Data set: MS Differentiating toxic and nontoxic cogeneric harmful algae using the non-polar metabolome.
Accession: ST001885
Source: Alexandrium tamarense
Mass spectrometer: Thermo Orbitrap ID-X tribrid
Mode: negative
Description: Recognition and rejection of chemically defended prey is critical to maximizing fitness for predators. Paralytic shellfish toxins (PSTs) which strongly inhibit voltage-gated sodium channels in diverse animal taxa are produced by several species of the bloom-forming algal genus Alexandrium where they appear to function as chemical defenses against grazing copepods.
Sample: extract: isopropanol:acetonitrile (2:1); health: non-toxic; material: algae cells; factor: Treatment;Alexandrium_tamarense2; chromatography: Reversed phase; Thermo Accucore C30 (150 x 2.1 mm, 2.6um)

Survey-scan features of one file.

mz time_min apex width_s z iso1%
739.516 4.51 5.5e5 4 1 49
679.432 4.51 2.7e5 5 - -
173.435 4.51 2.5e5 8 - -
725.557 4.51 1.6e5 3 - -
745.574 4.51 1.4e5 7 1 47
942.620 4.51 1.4e5 7 1 78
653.478 4.51 1.3e5 4 - -
785.534 4.51 1.3e5 7 - -
805.620 4.51 1.2e5 5 - -
523.360 4.51 1.2e5 4 - -
691.625 4.51 1.0e5 14 - -
293.176 4.52 4.3e5 47 - -
765.483 4.52 3.2e5 5 - -
841.511 4.52 1.8e5 4 - -
607.567 4.52 1.8e5 7 - -
1243.934 4.52 1.8e5 4 - -
632.490 4.52 1.6e5 4 - -
862.597 4.52 1.5e5 4 1 60
1254.967 4.52 1.3e5 3 - -
951.802 4.52 1.3e5 3 - -
705.531 4.52 1.3e5 4 1 59
1269.950 4.53 6.4e5 6 1 91
717.579 4.53 3.1e5 3 1 39
1027.566 4.53 2.6e5 5 - -
425.364 4.53 2.0e5 4 - -
893.631 4.53 1.3e5 4 - -
709.505 4.53 1.0e5 7 - -
521.470 4.53 1.0e5 7 - -
1485.102 4.54 2.4e5 5 1 94
481.463 4.54 1.2e5 9 - -
1033.720 4.54 1.1e5 5 - -
863.662 4.54 1.1e5 8 - -
1099.273 4.55 5.1e5 4 1 84
940.613 4.55 4.2e5 6 1 65
1385.070 4.55 3.0e5 5 1 95
841.656 4.55 1.7e5 9 1 73
639.484 4.55 1.4e5 5 - -
1271.927 4.55 1.1e5 4 - -
840.582 4.56 5.2e5 4 1 46
674.467 4.56 2.2e5 7 - -
682.526 4.56 1.4e5 4 1 33
1600.223 4.56 1.2e5 4 1 96
762.566 4.56 1.1e5 4 - -
804.548 4.56 1.1e5 5 - -
1123.731 4.56 1.1e5 5 1 73
953.652 4.57 6.2e5 4 1 67
1005.668 4.57 1.1e5 7 - -
729.531 4.57 1.1e5 4 - -
1297.942 4.58 2.5e5 5 1 95
1323.942 4.58 1.6e5 4 1 72
495.479 4.58 1.0e5 6 - -
566.478 4.59 5.7e5 4 1 29
681.542 4.59 4.3e5 4 1 43
788.545 4.59 4.1e5 4 1 43
1501.140 4.59 2.2e5 3 1 84
555.441 4.59 2.0e5 7 1 43
1601.170 4.59 1.4e5 3 1 88
927.636 4.59 1.3e5 3 1 39
553.449 4.59 1.1e5 5 - -
800.589 4.59 6.0e5 5 1 61
576.499 4.59 3.8e5 5 1 43
818.555 4.59 2.1e5 5 1 54
1502.087 4.59 1.5e5 3 1 96
780.599 4.60 2.9e5 4 1 42
683.489 4.60 2.0e5 4 1 47
909.517 4.60 1.1e5 4 1 60
774.573 4.61 4.7e5 5 1 44
612.476 4.61 3.2e5 4 1 39
690.493 4.61 3.0e5 5 1 45
708.561 4.61 2.7e5 9 - -
830.564 4.61 2.1e5 4 1 47
790.532 4.61 1.3e5 4 - -
981.524 4.61 1.2e5 6 1 77
887.520 4.62 2.8e5 5 1 66
1132.627 4.62 1.9e5 6 1 62
726.500 4.62 1.5e5 6 - -
769.468 4.62 1.2e5 6 - -
665.609 4.62 1.0e5 8 1 59
742.563 4.63 5.5e5 4 1 57
798.610 4.63 4.3e5 4 1 57
736.483 4.63 2.4e5 4 1 34
842.555 4.63 1.8e5 4 1 73
192.989 4.63 1.2e5 39 - -
949.534 4.63 1.1e5 3 - -
727.496 4.64 5.7e5 5 1 46
783.520 4.64 1.8e5 4 1 64
759.521 4.65 5.0e5 5 1 53
844.571 4.65 4.4e5 5 1 58
969.524 4.65 2.0e5 8 1 77
901.567 4.65 2.0e5 4 1 64
702.500 4.65 1.7e5 3 - -
823.550 4.65 1.3e5 4 - -
987.657 4.65 1.1e5 4 1 78
603.517 4.66 4.3e5 2 - -
774.529 4.66 2.3e5 3 - -
977.652 4.66 1.5e5 3 1 84
967.508 4.66 1.0e5 4 - -
780.509 4.67 3.2e5 4 1 59
802.531 4.67 2.3e5 4 - -
749.492 4.67 2.3e5 5 1 52
734.519 4.67 2.1e5 4 1 38
873.498 4.67 2.1e5 4 1 61
656.502 4.67 1.5e5 6 - -
943.652 4.67 1.3e5 6 1 82
1135.349 4.67 1.2e5 5 - -
702.508 4.68 3.8e5 6 1 45
1311.081 4.69 1.3e5 5 1 101
1252.044 4.70 5.9e5 4 1 86
760.504 4.70 2.1e5 5 1 58
250.995 4.70 1.0e5 13 - -
674.517 4.71 6.5e5 4 1 40
1074.621 4.71 3.1e5 6 1 72
677.515 4.71 2.6e5 4 1 45
843.672 4.71 2.2e5 8 - -
703.527 4.71 1.6e5 4 1 58
1009.555 4.71 1.4e5 3 1 59
204.989 4.71 1.2e5 6 - -
849.573 4.71 1.2e5 6 - -
1170.003 4.71 1.1e5 3 1 75
784.496 4.71 1.1e5 4 - -
1097.879 4.71 6.5e5 3 1 57
951.513 4.71 5.1e5 4 1 58
566.478 4.71 4.8e5 4 1 40
669.436 4.71 4.2e5 5 1 33
1214.025 4.71 3.8e5 4 1 63
743.532 4.71 1.7e5 6 1 60
673.520 4.71 1.7e5 4 - -
751.693 4.71 1.7e5 5 1 60
557.442 4.71 1.5e5 4 - -
1168.952 4.71 1.4e5 3 1 101
1110.965 4.71 1.4e5 3 1 100
628.512 4.71 1.3e5 4 - -
1039.566 4.71 1.3e5 3 - -
689.584 4.71 1.2e5 4 - -
1242.015 4.71 1.2e5 3 1 83
1337.097 4.71 1.2e5 3 1 102
1213.029 4.71 1.1e5 3 - -
704.547 4.72 3.3e5 5 1 44
937.611 4.72 2.4e5 4 1 47
1123.878 4.72 2.3e5 4 1 49
1365.057 4.72 2.1e5 3 1 104
1096.883 4.72 1.8e5 3 - -
1008.613 4.72 1.5e5 4 1 72
611.361 4.72 1.2e5 3 - -
668.440 4.72 1.1e5 4 - -
754.563 4.73 1.9e5 6 1 68
1025.550 4.73 1.5e5 4 - -
646.472 4.74 4.3e5 4 1 46
829.521 4.74 2.9e5 4 1 40
844.676 4.74 1.3e5 8 - -
959.913 4.74 1.3e5 3 1 72
1173.911 4.75 1.3e5 3 1 108
514.460 4.76 1.5e5 7 1 36
871.609 4.76 1.5e5 6 - -
1026.553 4.76 1.2e5 6 - -
924.657 4.77 6.7e5 6 1 70
829.578 4.77 1.1e5 5 1 54
565.456 4.78 2.7e5 5 1 30
1375.015 4.78 1.6e5 4 - -
726.495 4.78 1.2e5 6 - -
665.536 4.78 1.0e5 4 - -
855.537 4.79 4.1e5 5 1 54
654.531 4.79 4.0e5 6 1 44
867.545 4.79 3.1e5 6 1 66
686.477 4.79 3.1e5 5 1 33
963.627 4.79 2.6e5 5 1 76
789.529 4.79 2.1e5 5 1 43
1085.945 4.79 2.0e5 4 1 80
633.473 4.80 4.7e5 5 1 43
923.525 4.80 1.5e5 6 1 50
1250.945 4.80 1.3e5 6 1 64
821.500 4.80 1.2e5 6 - -
827.604 4.80 1.2e5 4 - -
1351.972 4.80 1.0e5 3 - -
754.464 4.80 1.0e5 4 - -
684.524 4.81 4.6e5 9 1 50
745.468 4.81 3.7e5 5 1 40
1124.660 4.81 3.4e5 5 1 88
853.620 4.81 3.1e5 4 1 56
627.464 4.81 3.1e5 6 1 50
917.544 4.81 2.8e5 6 1 86
830.592 4.81 2.5e5 4 1 45
823.482 4.81 2.2e5 7 1 67
567.510 4.81 2.0e5 4 1 60
1325.974 4.81 1.9e5 4 1 71
769.547 4.81 1.8e5 8 1 45
841.656 4.81 1.7e5 9 - -
170.833 4.81 1.4e5 8 - -
835.538 4.81 1.3e5 4 1 60
856.574 4.81 1.2e5 11 1 58
1010.694 4.81 1.1e5 4 1 78
744.472 4.81 1.0e5 5 - -
975.955 4.82 4.7e5 3 1 70
979.667 4.82 4.5e5 4 1 65
1111.960 4.82 1.5e5 4 1 81
649.614 4.82 1.2e5 7 - -
168.836 4.82 1.0e5 6 - -
663.629 4.83 1.7e5 6 1 62
1018.950 4.83 1.4e5 4 1 53
797.521 4.83 2.0e5 5 1 47
